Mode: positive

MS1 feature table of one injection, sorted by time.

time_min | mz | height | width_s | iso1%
15.94 | 773.450 | 4.6e1 | 7 | -
15.94 | 678.625 | 4.5e1 | 9 | -
15.94 | 611.425 | 4.4e1 | 4 | -
15.94 | 539.504 | 4.3e1 | 13 | -
15.94 | 698.604 | 2.6e1 | 3 | -
15.94 | 223.986 | 2.4e1 | 7 | -
15.94 | 821.425 | 2.4e1 | 3 | -
15.94 | 436.340 | 2.3e1 | 3 | -
15.94 | 716.632 | 2.3e1 | 4 | -
15.95 | 553.511 | 4.2e1 | 7 | -
15.95 | 512.483 | 4.0e1 | 3 | -
15.95 | 140.998 | 3.8e1 | 4 | -
15.95 | 243.878 | 3.4e1 | 4 | -
15.95 | 688.622 | 3.1e1 | 6 | -
15.95 | 611.583 | 3.0e1 | 4 | -
15.95 | 572.471 | 2.9e1 | 3 | -
15.95 | 589.505 | 2.8e1 | 5 | -
15.95 | 558.458 | 2.7e1 | 7 | -
15.95 | 659.576 | 2.3e1 | 7 | -
15.95 | 529.345 | 2.3e1 | 7 | -
15.96 | 648.586 | 5.4e1 | 3 | -
15.96 | 628.535 | 4.1e1 | 9 | -
15.96 | 569.546 | 3.9e1 | 9 | -
15.97 | 604.537 | 7.2e1 | 19 | -
15.97 | 524.482 | 5.9e1 | 16 | -
15.97 | 706.653 | 2.3e1 | 5 | -
15.97 | 158.969 | 1.8e1 | 4 | -
15.97 | 552.511 | 8.1e1 | 16 | -
15.97 | 615.529 | 2.6e1 | 4 | -
15.97 | 215.122 | 2.0e1 | 4 | -
15.97 | 354.355 | 1.9e1 | 4 | -
15.97 | 756.673 | 1.7e1 | 4 | -
15.97 | 545.440 | 1.6e1 | 3 | -
15.97 | 217.100 | 1.4e1 | 4 | -
15.98 | 564.509 | 8.5e1 | 21 | 47
15.98 | 632.566 | 7.2e1 | 31 | -
15.98 | 536.483 | 6.1e1 | 17 | -
15.98 | 602.529 | 5.6e1 | 6 | -
15.98 | 658.578 | 3.7e1 | 4 | -
15.98 | 226.946 | 1.5e1 | 4 | -
15.98 | 113.970 | 1.5e1 | 12 | -
15.99 | 578.526 | 8.7e1 | 43 | -
15.99 | 615.368 | 5.8e1 | 4 | -
15.99 | 649.373 | 4.2e1 | 5 | -
15.99 | 631.550 | 3.9e1 | 8 | -
15.99 | 435.268 | 3.3e1 | 5 | -
15.99 | 619.396 | 2.7e1 | 6 | -
15.99 | 645.566 | 2.3e1 | 5 | -
16.00 | 648.598 | 5.9e1 | 6 | -
16.00 | 165.991 | 1.6e1 | 4 | -
16.01 | 250.170 | 7.8e1 | 3 | -
16.01 | 624.601 | 5.3e1 | 4 | -
16.01 | 228.191 | 4.3e1 | 4 | -
16.01 | 649.583 | 3.0e1 | 3 | -
16.01 | 535.468 | 2.8e1 | 10 | -
16.01 | 312.529 | 1.9e1 | 4 | -
16.01 | 419.287 | 1.6e1 | 8 | -
16.02 | 144.983 | 5.9e1 | 11 | -
16.02 | 616.539 | 5.7e1 | 20 | -
16.02 | 397.276 | 5.2e1 | 7 | -
16.02 | 664.617 | 5.0e1 | 6 | -
16.02 | 674.609 | 4.4e1 | 5 | -
16.02 | 508.450 | 3.9e1 | 4 | -
16.02 | 471.289 | 2.6e1 | 5 | -
16.02 | 637.394 | 2.0e1 | 3 | -
16.02 | 102.134 | 1.8e1 | 8 | -
16.02 | 275.269 | 4.9e1 | 4 | -
16.02 | 642.553 | 4.4e1 | 5 | -
16.02 | 439.241 | 3.9e1 | 2 | -
16.02 | 605.530 | 3.7e1 | 5 | -
16.02 | 553.517 | 3.5e1 | 4 | -
16.02 | 146.985 | 3.2e1 | 5 | -
16.02 | 694.652 | 2.2e1 | 3 | -
16.02 | 470.441 | 2.1e1 | 7 | -
16.02 | 928.148 | 1.7e1 | 4 | -
16.03 | 636.595 | 6.8e1 | 23 | -
16.03 | 602.523 | 5.6e1 | 4 | 62
16.04 | 608.567 | 7.9e1 | 28 | -
16.04 | 554.526 | 6.9e1 | 8 | -
16.04 | 662.610 | 5.9e1 | 12 | -
16.04 | 902.492 | 5.6e1 | 3 | -
16.04 | 413.249 | 3.8e1 | 4 | -
16.04 | 692.654 | 3.5e1 | 5 | -
16.04 | 200.162 | 3.0e1 | 4 | -
16.04 | 584.566 | 2.8e1 | 7 | -
16.04 | 506.437 | 2.7e1 | 7 | -
16.04 | 597.578 | 2.3e1 | 5 | -
16.04 | 601.212 | 2.3e1 | 5 | -
16.04 | 903.479 | 2.1e1 | 3 | -
16.04 | 667.632 | 1.7e1 | 4 | -
16.04 | 513.492 | 1.4e1 | 5 | -
16.05 | 622.583 | 7.2e1 | 10 | -
16.05 | 568.531 | 6.8e1 | 6 | -
16.05 | 548.471 | 5.1e1 | 10 | -
16.05 | 690.641 | 3.6e1 | 14 | -
16.05 | 611.581 | 2.7e1 | 5 | -
16.05 | 482.440 | 2.6e1 | 8 | -
16.06 | 582.555 | 6.8e1 | 24 | -
16.06 | 652.624 | 4.8e1 | 6 | -
16.06 | 644.568 | 4.5e1 | 7 | -
16.06 | 621.372 | 1.7e1 | 3 | -
16.07 | 538.490 | 7.0e1 | 5 | -
16.07 | 588.504 | 5.3e1 | 10 | -
16.07 | 562.492 | 5.2e1 | 5 | -
16.07 | 672.587 | 3.3e1 | 5 | -
16.07 | 617.524 | 2.9e1 | 5 | -
16.07 | 714.634 | 2.3e1 | 7 | -
16.07 | 158.965 | 2.1e1 | 4 | -
16.08 | 594.556 | 8.2e1 | 14 | -
16.08 | 634.579 | 7.2e1 | 3 | -
16.08 | 574.489 | 5.2e1 | 15 | -
16.08 | 623.571 | 4.1e1 | 5 | -
16.08 | 660.585 | 3.9e1 | 3 | -
16.08 | 670.576 | 3.8e1 | 10 | -
16.08 | 182.964 | 3.8e1 | 8 | -
16.08 | 546.472 | 2.8e1 | 7 | -
16.08 | 811.432 | 7.7e1 | 4 | 54
16.08 | 572.488 | 2.6e1 | 6 | -
16.08 | 715.149 | 2.3e1 | 19 | -
16.08 | 667.624 | 1.9e1 | 4 | -
16.08 | 713.622 | 1.5e1 | 5 | -
16.09 | 704.650 | 4.0e1 | 4 | -
16.09 | 583.558 | 3.2e1 | 10 | -
16.09 | 577.506 | 3.2e1 | 6 | -
16.09 | 570.547 | 2.7e1 | 5 | -
16.09 | 544.454 | 1.4e1 | 4 | -
16.10 | 610.585 | 5.8e1 | 10 | -
16.10 | 624.590 | 5.7e1 | 20 | -
16.10 | 658.577 | 4.8e1 | 6 | -
16.10 | 635.582 | 4.2e1 | 12 | -
16.10 | 804.476 | 2.9e1 | 4 | -
16.10 | 679.640 | 2.5e1 | 5 | -
16.10 | 226.945 | 2.0e1 | 3 | -
16.10 | 182.190 | 1.9e1 | 12 | -
16.10 | 103.960 | 1.7e1 | 6 | -
16.11 | 650.611 | 6.3e1 | 13 | -
16.11 | 579.528 | 5.0e1 | 16 | -
16.11 | 660.599 | 4.9e1 | 3 | -
16.11 | 524.476 | 4.8e1 | 7 | -
16.11 | 184.980 | 4.6e1 | 5 | -
16.11 | 614.512 | 3.6e1 | 5 | -
16.11 | 338.329 | 3.2e1 | 11 | -
16.11 | 601.504 | 2.9e1 | 7 | -
16.11 | 679.627 | 2.7e1 | 3 | -
16.11 | 486.475 | 1.5e1 | 4 | -
16.12 | 566.532 | 8.3e1 | 7 | -
16.12 | 548.482 | 5.1e1 | 6 | -
16.12 | 628.544 | 3.8e1 | 5 | -
16.12 | 570.565 | 2.2e1 | 3 | -
16.12 | 718.660 | 1.8e1 | 4 | -
16.13 | 592.538 | 8.5e1 | 24 | -
16.13 | 616.532 | 5.0e1 | 6 | -
16.13 | 526.497 | 4.6e1 | 8 | -
16.13 | 637.590 | 3.4e1 | 5 | -
16.13 | 599.365 | 3.3e1 | 4 | -
16.13 | 158.961 | 2.0e1 | 7 | -
16.13 | 495.416 | 1.6e1 | 5 | -
16.13 | 646.584 | 5.3e1 | 14 | -
16.13 | 595.555 | 4.6e1 | 14 | -
16.13 | 676.626 | 4.1e1 | 13 | -
16.13 | 581.535 | 4.1e1 | 7 | -
16.13 | 615.510 | 2.6e1 | 4 | -
16.13 | 645.577 | 2.4e1 | 7 | -
16.13 | 145.958 | 2.3e1 | 12 | -
16.13 | 102.091 | 2.0e1 | 5 | -
16.13 | 514.481 | 1.8e1 | 4 | -
16.14 | 538.500 | 7.4e1 | 45 | -
16.14 | 602.522 | 5.6e1 | 8 | -
16.14 | 605.539 | 3.6e1 | 7 | -
16.14 | 575.498 | 3.0e1 | 7 | -
16.14 | 601.230 | 1.8e1 | 5 | -
16.15 | 566.524 | 8.8e1 | 24 | 46
16.15 | 648.588 | 5.1e1 | 8 | -
16.15 | 666.622 | 4.0e1 | 3 | -
16.15 | 522.471 | 3.9e1 | 7 | -
16.15 | 642.558 | 3.8e1 | 4 | -
16.15 | 686.598 | 3.4e1 | 10 | -
16.15 | 693.652 | 2.1e1 | 3 | -
16.15 | 464.386 | 1.5e1 | 5 | -
16.16 | 656.567 | 3.3e1 | 10 | -
16.16 | 639.615 | 2.9e1 | 5 | -
16.16 | 631.551 | 2.6e1 | 4 | -
16.16 | 215.118 | 2.2e1 | 7 | -
16.17 | 634.570 | 8.0e1 | 9 | -
16.17 | 562.499 | 5.9e1 | 11 | -
16.17 | 512.489 | 4.5e1 | 14 | -
16.17 | 658.568 | 4.2e1 | 4 | -
16.17 | 577.515 | 4.2e1 | 9 | -
16.17 | 678.635 | 3.7e1 | 7 | -
16.17 | 569.532 | 3.6e1 | 6 | -
16.17 | 546.461 | 2.9e1 | 4 | -
16.17 | 704.639 | 2.6e1 | 5 | -
16.17 | 103.963 | 2.2e1 | 17 | -
16.17 | 527.506 | 1.8e1 | 5 | -
16.17 | 315.179 | 1.5e1 | 4 | -
16.18 | 550.501 | 6.7e1 | 12 | -
16.18 | 632.564 | 6.6e1 | 5 | 60
16.18 | 576.512 | 6.0e1 | 4 | -
16.18 | 539.495 | 3.9e1 | 11 | -
16.18 | 498.480 | 2.7e1 | 5 | -
